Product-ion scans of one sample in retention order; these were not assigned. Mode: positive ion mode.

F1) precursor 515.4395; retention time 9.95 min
n	m/z	RA
1	109.0965	53
2	283.2379	56
3	283.2640	66
4	360.1890	52
5	369.2319	61
6	512.4730	51
7	512.5283	53
8	513.2648	68
9	513.3896	85
10	515.4382	999

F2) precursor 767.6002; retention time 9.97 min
n	m/z	RA
1	102.1314	41
2	142.9404	31
3	158.9633	28
4	180.0758	18
5	216.9306	24
6	226.8973	19
7	226.9512	54
8	256.2661	22
9	301.1510	32
10	386.1791	19
11	453.2938	20
12	483.3206	31
13	484.3658	25
14	485.2898	29
15	485.3398	49
16	486.3339	22
17	511.3456	19
18	574.4937	19
19	577.4272	21
20	595.4553	27
21	702.5261	21
22	729.5459	30
23	764.5665	71
24	765.4535	32
25	765.5099	44
26	765.5532	57
27	765.6099	49
28	767.6040	999

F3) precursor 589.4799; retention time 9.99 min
n	m/z	RA
1	96.0833	55
2	137.0719	56
3	173.1333	66
4	178.0915	73
5	183.0641	58
6	208.0932	72
7	219.0692	81
8	225.2021	67
9	290.2300	63
10	302.2216	70
11	319.1769	60
12	322.2349	57
13	333.2346	372
14	334.2317	170
15	336.2573	94
16	519.4475	66
17	521.2609	57
18	551.3698	56
19	551.4196	73
20	560.4611	57
21	586.4812	151
22	586.5447	175
23	587.4932	693
24	589.4792	999

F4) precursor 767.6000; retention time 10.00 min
n	m/z	RA
1	158.9626	37
2	193.0813	19
3	226.9510	68
4	233.0785	19
5	256.2433	21
6	294.2039	18
7	297.1044	19
8	308.3264	18
9	337.0606	21
10	362.1714	20
11	409.2460	20
12	483.3518	27
13	485.3111	30
14	485.3570	26
15	495.3456	20
16	511.2636	20
17	629.5225	22
18	630.5256	25
19	696.2865	18
20	733.5766	30
21	763.5090	21
22	763.5621	25
23	764.4188	24
24	764.5075	21
25	764.6389	30
26	765.3982	24
27	765.5469	68
28	767.5976	999

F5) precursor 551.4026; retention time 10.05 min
n	m/z	RA
1	161.1363	42
2	183.0633	999
3	184.0706	194
4	190.0904	45
5	247.2411	43
6	294.2791	80
7	295.1982	41
8	474.4255	47
9	532.5129	76
10	548.4763	74
11	549.3690	46
12	549.4448	78
13	551.4098	277

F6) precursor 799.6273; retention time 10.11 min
n	m/z	RA
1	142.9413	25
2	158.9631	26
3	226.9508	83
4	264.2625	17
5	294.9343	23
6	315.2097	17
7	325.2083	23
8	344.3210	16
9	541.2541	19
10	543.2682	41
11	543.3333	28
12	543.3948	22
13	544.3926	25
14	664.6102	18
15	727.5374	19
16	728.5298	20
17	733.5687	20
18	734.5634	18
19	742.4528	28
20	795.5981	30
21	796.5391	23
22	796.5900	23
23	797.4514	19
24	797.4991	36
25	797.5658	63
26	797.6167	33
27	797.7004	18
28	799.6261	999

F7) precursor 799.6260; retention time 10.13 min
n	m/z	RA
1	178.0979	12
2	216.9248	11
3	226.9506	12
4	249.1381	10
5	256.9912	12
6	260.1046	11
7	310.2516	13
8	407.2925	12
9	456.3310	11
10	541.2465	17
11	541.3792	11
12	543.2736	21
13	543.3434	19
14	581.3547	14
15	661.4470	12
16	664.4960	11
17	735.6231	15
18	742.4590	16
19	743.4622	13
20	757.5316	11
21	782.6039	11
22	796.5715	15
23	796.7187	13
24	797.3021	18
25	797.5109	26
26	797.5632	35
27	797.6696	18
28	799.6241	999

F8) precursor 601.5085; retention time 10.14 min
n	m/z	RA
1	164.1629	48
2	175.0373	53
3	178.0739	41
4	223.0672	40
5	226.9549	84
6	233.0797	79
7	235.0881	39
8	277.1373	57
9	282.2251	43
10	294.9074	51
11	297.2153	44
12	316.3097	41
13	319.2274	71
14	327.2480	38
15	334.2664	55
16	346.2774	48
17	347.2189	39
18	347.2540	67
19	468.2630	39
20	543.4621	71
21	557.4894	74
22	598.4034	38
23	598.4842	72
24	598.6176	77
25	599.4170	65
26	599.4778	254
27	599.5123	239
28	601.5143	999

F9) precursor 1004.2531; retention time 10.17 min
n	m/z	RA
1	158.9646	143
2	199.1580	46
3	216.9234	111
4	223.0529	46
5	225.0614	42
6	226.9266	71
7	226.9542	230
8	355.0733	53
9	356.0764	53
10	357.0705	59
11	371.1064	81
12	372.1024	46
13	373.0952	41
14	430.9100	44
15	452.3218	43
16	673.5884	45
17	724.9263	39
18	731.5811	42
19	801.4871	44
20	867.6036	42
21	936.5702	44
22	1000.4817	41
23	1001.6190	74
24	1002.6603	56
25	1004.2529	999

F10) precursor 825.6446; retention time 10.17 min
n	m/z	RA
1	109.0704	26
2	158.9670	62
3	187.0210	32
4	219.1777	27
5	226.9573	34
6	253.2234	27
7	279.1819	24
8	363.1725	27
9	363.2439	29
10	413.2168	26
11	464.1428	26
12	485.3323	31
13	543.2695	31
14	543.3588	25
15	544.2753	27
16	605.2993	24
17	626.4271	25
18	643.5281	24
19	759.5545	31
20	821.6046	38
21	821.6481	26
22	822.6472	136
23	823.4906	38
24	823.5472	55
25	823.6016	80
26	823.6403	81
27	823.6722	97
28	825.6453	999

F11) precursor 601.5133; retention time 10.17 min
n	m/z	RA
1	121.1079	48
2	139.1169	41
3	158.9594	53
4	162.0526	48
5	178.0770	63
6	205.0012	42
7	226.9543	66
8	233.0741	59
9	330.2671	95
10	333.2428	44
11	347.2233	69
12	347.2474	57
13	369.3463	46
14	511.3774	44
15	531.4860	42
16	533.4467	54
17	598.4843	58
18	598.6402	97
19	599.4146	59
20	599.4730	117
21	599.5166	327
22	599.6198	102
23	601.5099	999

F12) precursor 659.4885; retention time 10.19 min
n	m/z	RA
1	590.5356	41
2	591.3223	41
3	591.4059	166
4	591.4912	999
5	592.3963	52
6	592.5069	292
7	593.5031	111
8	656.5422	95
9	657.5090	142
10	657.5504	170

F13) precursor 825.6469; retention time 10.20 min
n	m/z	RA
1	122.9842	61
2	158.9648	123
3	189.0533	51
4	226.9542	110
5	256.2586	103
6	306.1755	60
7	320.0301	51
8	540.1858	50
9	543.2540	48
10	543.3079	62
11	543.3908	70
12	545.2576	70
13	557.4320	64
14	591.4996	177
15	592.4639	76
16	592.4987	106
17	618.4951	62
18	655.5085	48
19	752.1544	48
20	785.4906	77
21	785.5365	68
22	821.5914	79
23	822.5455	113
24	822.6150	175
25	823.5042	97
26	823.5835	111
27	823.6561	266
28	825.6440	999

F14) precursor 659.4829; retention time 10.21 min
n	m/z	RA
1	301.2055	43
2	302.2102	42
3	591.4056	93
4	591.4944	999
5	592.5055	310
6	593.5037	86
7	656.4993	53
8	656.5449	60
9	657.5372	161

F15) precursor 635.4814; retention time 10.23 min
n	m/z	RA
1	139.1149	39
2	158.9693	67
3	226.0698	41
4	226.9513	110
5	239.1214	44
6	241.1086	41
7	250.1897	39
8	250.2508	39
9	264.2640	97
10	267.1032	58
11	282.2696	39
12	315.2288	40
13	320.2363	42
14	320.2637	45
15	327.1464	75
16	332.3098	45
17	362.9158	62
18	381.2933	45
19	517.4283	45
20	519.3995	42
21	533.4074	69
22	568.4606	52
23	569.4913	50
24	571.5126	41
25	632.5188	183
26	633.3306	41
27	633.5170	363
28	635.4869	999

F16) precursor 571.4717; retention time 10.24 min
n	m/z	RA
1	110.0997	53
2	161.1327	76
3	178.0886	124
4	256.2649	169
5	260.1001	53
6	267.2820	48
7	283.2654	53
8	289.2153	198
9	290.2195	123
10	302.2440	95
11	305.2455	61
12	316.2195	56
13	317.2485	82
14	319.2131	82
15	330.2773	90
16	331.2737	66
17	554.5154	59
18	568.4260	50
19	568.5803	63
20	569.3546	51
21	569.4910	999
22	569.5795	66

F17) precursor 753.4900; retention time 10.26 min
n	m/z	RA
1	109.1079	41
2	158.9678	94
3	317.2527	48
4	384.3056	46
5	479.3078	48
6	617.3734	64
7	617.5129	999
8	618.4365	93
9	618.5160	588
10	619.5153	106
11	749.4956	49
12	749.5558	61
13	749.6259	68
14	750.5588	66
15	750.6027	63
16	751.4551	50
17	751.5389	91
18	751.5798	122

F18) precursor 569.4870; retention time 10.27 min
n	m/z	RA
1	109.1087	36
2	119.0768	37
3	137.1286	32
4	158.9673	41
5	161.1357	34
6	163.1119	38
7	174.1654	30
8	191.0237	29
9	197.0826	64
10	220.7655	29
11	226.9613	57
12	272.1971	34
13	283.2712	52
14	285.2941	36
15	289.2098	75
16	316.2682	36
17	317.2344	55
18	330.2831	32
19	331.1996	28
20	340.3512	32
21	366.9734	33
22	512.4173	30
23	548.5055	31
24	566.4163	38
25	566.4625	32
26	567.4378	157
27	569.4870	999

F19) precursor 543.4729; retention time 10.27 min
n	m/z	RA
1	115.9703	56
2	135.0045	105
3	178.0908	49
4	256.2679	65
5	284.2690	108
6	289.1916	125
7	289.2130	215
8	378.2287	52
9	401.9700	51
10	526.4038	60
11	540.4380	80
12	540.5196	127
13	540.5584	102
14	541.3954	55
15	541.4618	225
16	541.5461	82
17	543.4706	999

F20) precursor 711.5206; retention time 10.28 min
n	m/z	RA
1	290.2111	71
2	291.2022	40
3	643.4581	212
4	643.5220	999
5	644.5283	503
6	645.5300	145
7	646.4810	54
8	709.5145	66

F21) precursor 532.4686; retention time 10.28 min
n	m/z	RA
1	123.1097	66
2	158.9623	64
3	253.0844	47
4	256.2625	146
5	257.2482	47
6	257.2690	53
7	305.2646	49
8	529.4515	110
9	529.4960	126
10	529.5443	99
11	530.4059	71
12	530.4742	131
13	532.4694	999

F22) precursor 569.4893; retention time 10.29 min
n	m/z	RA
1	117.9610	20
2	158.9704	62
3	165.1671	21
4	176.0845	17
5	178.0897	20
6	180.1954	17
7	199.0962	22
8	224.0624	19
9	226.9516	120
10	261.0935	26
11	274.1707	21
12	284.2717	19
13	287.2066	18
14	288.1188	25
15	289.2175	65
16	300.2058	18
17	310.2457	20
18	311.2965	23
19	315.2315	19
20	530.4321	21
21	557.8961	17
22	567.3154	17
23	567.4713	56
24	569.4856	999

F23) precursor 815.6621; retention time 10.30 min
n	m/z	RA
1	158.9654	28
2	180.0879	13
3	226.9624	19
4	233.1690	11
5	329.2390	11
6	335.0921	9
7	361.2364	12
8	435.2885	9
9	458.2886	11
10	497.3414	9
11	559.2695	20
12	679.5665	10
13	693.5742	10
14	758.4704	11
15	797.6171	11
16	812.4859	11
17	812.5562	31
18	812.6257	22
19	813.5026	33
20	813.5599	26
21	813.6302	87
22	815.6601	999

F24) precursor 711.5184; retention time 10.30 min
n	m/z	RA
1	214.0872	43
2	290.2078	53
3	327.2096	52
4	327.2388	60
5	573.5242	42
6	575.5125	54
7	642.4922	43
8	643.4203	73
9	643.5289	999
10	644.3794	56
11	644.5237	543
12	645.5418	129
13	709.5410	110
14	709.5878	96

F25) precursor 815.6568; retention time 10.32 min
n	m/z	RA
1	139.1179	7
2	142.9494	7
3	153.1347	6
4	158.9447	7
5	210.0950	6
6	226.9510	15
7	256.2728	7
8	264.2649	8
9	265.2497	6
10	270.9650	10
11	296.2741	6
12	302.1503	6
13	341.1678	9
14	529.4813	7
15	532.3398	6
16	555.2588	7
17	745.4330	7
18	745.5463	7
19	746.5498	7
20	750.5952	7
21	758.4436	8
22	758.4919	9
23	811.6296	10
24	812.6310	10
25	813.4139	8
26	813.4774	14
27	813.6366	70
28	815.6595	999

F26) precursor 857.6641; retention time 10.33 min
n	m/z	RA
1	158.9530	14
2	192.0754	14
3	216.9249	16
4	226.9523	59
5	256.2624	21
6	257.0430	15
7	257.2644	19
8	337.1952	17
9	345.0230	16
10	362.9138	15
11	505.3159	15
12	531.4610	16
13	575.3668	14
14	579.4255	17
15	584.4398	16
16	601.4095	19
17	617.4949	27
18	722.6234	17
19	723.5703	25
20	788.4583	15
21	853.6300	21
22	854.5409	19
23	854.6280	53
24	854.6723	80
25	854.7983	23
26	855.5347	16
27	855.6444	63
28	857.6645	999

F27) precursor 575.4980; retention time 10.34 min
n	m/z	RA
1	149.1035	42
2	150.0149	42
3	179.0862	67
4	182.0803	44
5	196.0957	43
6	201.0540	51
7	256.2593	225
8	264.1465	47
9	290.2230	42
10	315.2476	51
11	348.1790	48
12	351.2547	49
13	370.2628	56
14	572.5091	56
15	573.4186	132
16	573.4778	307
17	575.4954	999

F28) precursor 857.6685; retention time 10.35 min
n	m/z	RA
1	221.1696	17
2	225.1439	17
3	226.9490	37
4	295.1823	21
5	301.1418	22
6	317.1864	26
7	447.1819	17
8	558.3888	18
9	559.3878	22
10	618.5082	21
11	679.4339	17
12	719.4503	18
13	720.4885	22
14	724.4532	17
15	853.6130	24
16	854.5223	23
17	854.6500	60
18	855.6197	84
19	855.6693	70
20	857.6675	999

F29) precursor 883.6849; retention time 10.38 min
n	m/z	RA
1	148.9335	37
2	191.1064	37
3	209.1049	33
4	216.9253	40
5	218.9320	31
6	226.9527	108
7	255.2274	33
8	332.1927	35
9	391.0796	32
10	522.4047	37
11	603.3447	38
12	609.4797	42
13	677.3477	32
14	749.5772	32
15	813.5217	80
16	814.5359	44
17	815.4483	73
18	815.5323	105
19	816.5247	99
20	817.5045	34
21	879.6096	31
22	880.7128	41
23	881.4757	41
24	881.5319	54
25	881.5898	80
26	881.6460	58
27	881.7205	50
28	883.6917	999

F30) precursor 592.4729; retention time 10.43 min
n	m/z	RA
1	196.0935	51
2	224.1256	999
3	225.1277	134
4	589.4584	45
5	589.5246	71
6	590.4511	52
7	590.4856	55
8	590.5302	95
9	590.5677	119
10	592.4702	328

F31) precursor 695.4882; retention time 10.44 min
n	m/z	RA
1	158.9707	42
2	216.9214	59
3	226.9541	41
4	271.0679	82
5	327.0548	57
6	327.1406	999
7	328.1441	133
8	329.1477	46
9	631.5196	56
10	692.5242	44
11	692.5868	61
12	693.4270	42
13	693.5130	138
14	695.4807	163

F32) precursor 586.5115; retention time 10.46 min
n	m/z	RA
1	176.0720	52
2	178.0871	46
3	226.9558	40
4	256.2684	51
5	303.2290	62
6	330.2762	999
7	331.2101	42
8	331.2731	207
9	583.4475	46
10	583.4989	44
11	584.4704	55
12	586.5031	123

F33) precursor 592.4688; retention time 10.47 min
n	m/z	RA
1	210.1085	61
2	224.1261	999
3	225.1057	79
4	225.1304	230
5	308.2969	47
6	589.4022	49
7	589.4956	183
8	590.4595	93
9	590.5189	155
10	590.5687	180
11	592.4645	361

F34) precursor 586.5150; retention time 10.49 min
n	m/z	RA
1	303.2291	71
2	330.2737	999
3	331.2782	189
4	332.2898	40
5	583.4973	56
6	584.5047	81
7	586.5199	93

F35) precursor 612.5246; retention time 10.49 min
n	m/z	RA
1	105.0648	44
2	247.0904	53
3	277.1241	40
4	308.2955	81
5	325.2073	52
6	326.2118	122
7	329.2454	70
8	330.2727	999
9	331.2772	227
10	343.2073	48
11	369.3408	54
12	543.4800	46
13	544.4869	42
14	545.4844	93
15	547.4692	72
16	609.4202	48
17	610.4803	98
18	610.5202	101

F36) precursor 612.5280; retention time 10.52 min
n	m/z	RA
1	125.1404	61
2	134.9997	46
3	310.2495	67
4	325.1964	46
5	330.1985	44
6	330.2741	999
7	331.2340	59
8	331.2829	194
9	543.4555	74
10	609.4886	96
11	609.5365	47
12	610.4529	50
13	610.4944	69

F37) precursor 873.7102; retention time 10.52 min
n	m/z	RA
1	142.9427	26
2	158.9635	53
3	216.9103	26
4	226.9536	121
5	270.9684	29
6	284.2489	27
7	326.8908	22
8	396.9180	22
9	522.1499	22
10	869.6748	64
11	870.6541	25
12	871.4936	24
13	871.6715	119
14	873.6992	999

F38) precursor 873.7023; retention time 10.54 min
n	m/z	RA
1	158.9703	46
2	193.0960	15
3	216.9176	14
4	226.9497	97
5	268.9756	14
6	278.1860	14
7	299.1224	15
8	485.3587	17
9	491.3286	22
10	547.4910	14
11	735.5386	19
12	809.5984	29
13	839.5750	14
14	852.6599	13
15	869.5635	19
16	869.6855	17
17	870.6198	14
18	870.6874	26
19	871.5655	21
20	871.6310	66
21	871.6835	70
22	873.7032	999

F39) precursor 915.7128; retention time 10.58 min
n	m/z	RA
1	133.0973	37
2	158.9226	36
3	158.9640	164
4	175.9679	41
5	226.9505	326
6	256.2537	46
7	294.9291	41
8	365.0173	33
9	474.9409	37
10	643.5389	40
11	645.5437	38
12	659.3641	51
13	659.4611	37
14	679.5329	46
15	849.6489	42
16	850.6451	42
17	912.6863	40
18	912.7417	56
19	915.7048	999

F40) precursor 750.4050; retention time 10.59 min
n	m/z	RA
1	693.3427	53
2	709.3771	999
3	710.2980	80
4	710.3864	519
5	711.3769	536
6	712.3815	272
7	747.5458	61
8	750.4135	52

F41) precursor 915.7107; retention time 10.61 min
n	m/z	RA
1	95.0923	44
2	158.9658	117
3	197.9734	37
4	226.9523	357
5	243.9408	40
6	256.2348	40
7	256.2610	43
8	270.9812	39
9	294.9240	76
10	330.2505	40
11	335.2527	40
12	351.2298	40
13	351.2835	37
14	407.0560	39
15	420.8983	36
16	711.5742	43
17	767.6365	38
18	849.6090	41
19	850.5789	40
20	913.6464	137
21	913.7196	49
22	915.7101	999

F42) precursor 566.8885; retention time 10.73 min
n	m/z	RA
1	96.0894	68
2	158.9022	53
3	158.9660	999
4	226.9525	851
5	227.9564	84
6	266.2929	53
7	282.2784	334
8	283.2458	89
9	295.0895	55
10	299.2990	93
11	310.2849	60
12	310.3125	176
13	311.2906	120
14	311.3198	79
15	312.3212	95
16	327.3432	90
17	509.2456	53
18	525.4429	79
19	564.3332	60
20	564.5400	66
21	564.6075	62

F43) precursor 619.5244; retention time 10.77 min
n	m/z	RA
1	158.9694	213
2	206.9737	136
3	245.9434	178
4	250.1038	189
5	250.1354	161
6	264.2742	295
7	301.1237	182
8	308.3052	161
9	351.9705	161
10	363.2761	208
11	374.9657	148
12	393.9517	197
13	455.9833	251
14	475.9858	147
15	477.9989	280
16	540.0076	843
17	541.0040	189
18	557.9894	222
19	558.0339	327
20	558.4733	161
21	559.0096	182
22	616.4425	197
23	616.5333	340
24	616.5840	699
25	617.4996	695
26	617.5389	936
27	617.6063	412
28	619.5325	999

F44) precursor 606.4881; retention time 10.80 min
n	m/z	RA
1	200.9499	89
2	224.1231	58
3	238.1414	999
4	239.1441	110
5	603.4213	40
6	603.5208	126
7	604.4734	58
8	604.5179	67
9	604.5560	64
10	606.4886	285

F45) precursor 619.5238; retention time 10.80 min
n	m/z	RA
1	219.2109	133
2	238.1393	179
3	245.0897	167
4	255.1200	113
5	264.1850	113
6	264.2720	187
7	282.2787	116
8	331.9532	146
9	353.9690	152
10	356.3658	149
11	363.2900	151
12	365.2644	121
13	393.9338	138
14	413.9704	224
15	415.9703	181
16	455.9886	209
17	458.0024	116
18	475.9875	333
19	477.9843	422
20	539.9664	292
21	540.0089	830
22	540.9924	149
23	557.9972	292
24	616.4749	121
25	616.5452	404
26	616.5795	570
27	617.4606	224
28	617.5261	999

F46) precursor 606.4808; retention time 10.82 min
n	m/z	RA
1	200.9532	50
2	238.1412	999
3	239.1408	81
4	603.5273	65
5	604.5211	69
6	606.4882	245

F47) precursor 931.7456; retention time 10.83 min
n	m/z	RA
1	132.9898	18
2	158.9618	44
3	226.9509	119
4	349.2106	19
5	591.4985	22
6	595.5052	20
7	711.4585	22
8	864.4987	24
9	868.6793	40
10	928.7539	33
11	929.6246	36
12	929.7277	76
13	931.7496	999

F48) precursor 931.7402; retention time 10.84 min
n	m/z	RA
1	139.0339	16
2	158.9675	78
3	176.0292	13
4	226.9497	75
5	269.0208	15
6	299.1832	14
7	362.8957	14
8	421.2278	13
9	474.3208	16
10	521.2314	15
11	797.5150	14
12	927.7230	23
13	928.7311	24
14	929.6257	19
15	929.7231	50
16	931.7427	999

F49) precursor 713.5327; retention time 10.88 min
n	m/z	RA
1	163.0844	42
2	178.0852	51
3	178.9474	40
4	183.0593	43
5	238.1247	47
6	248.1630	52
7	277.1523	52
8	290.2062	155
9	307.0631	46
10	327.2279	82
11	329.2453	43
12	349.2073	40
13	416.3198	44
14	459.3195	60
15	460.3373	42
16	577.1108	42
17	643.5587	46
18	645.5457	999
19	646.5445	279
20	647.5298	80
21	673.5650	44
22	710.5858	100
23	711.5333	135
24	711.5875	174

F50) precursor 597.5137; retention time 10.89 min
n	m/z	RA
1	135.1231	41
2	158.9651	76
3	191.1796	37
4	224.0672	58
5	225.1082	146
6	226.1129	67
7	226.9491	91
8	227.1204	72
9	238.1157	38
10	317.2440	42
11	330.2843	59
12	340.3568	70
13	344.2970	51
14	432.3430	42
15	568.4509	44
16	594.4384	91
17	595.3698	74
18	595.4192	40
19	595.4772	79
20	597.5206	999

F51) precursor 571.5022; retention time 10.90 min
n	m/z	RA
1	111.1055	43
2	119.9824	42
3	178.0851	55
4	226.9500	67
5	256.2438	56
6	289.2182	60
7	299.1109	43
8	311.2941	43
9	317.1926	69
10	317.2302	56
11	318.2575	46
12	331.2198	43
13	366.2888	41
14	386.3038	44
15	529.4261	58
16	568.5218	43
17	569.4785	114
18	571.5019	999

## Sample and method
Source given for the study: animalia
Mass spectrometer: maXis
Preparation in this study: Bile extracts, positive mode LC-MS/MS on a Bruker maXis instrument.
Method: positive mode LC-MS/MS, maXis
Material: bile
Title: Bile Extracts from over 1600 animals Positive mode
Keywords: Bile Acids, Animals, Bile Salts
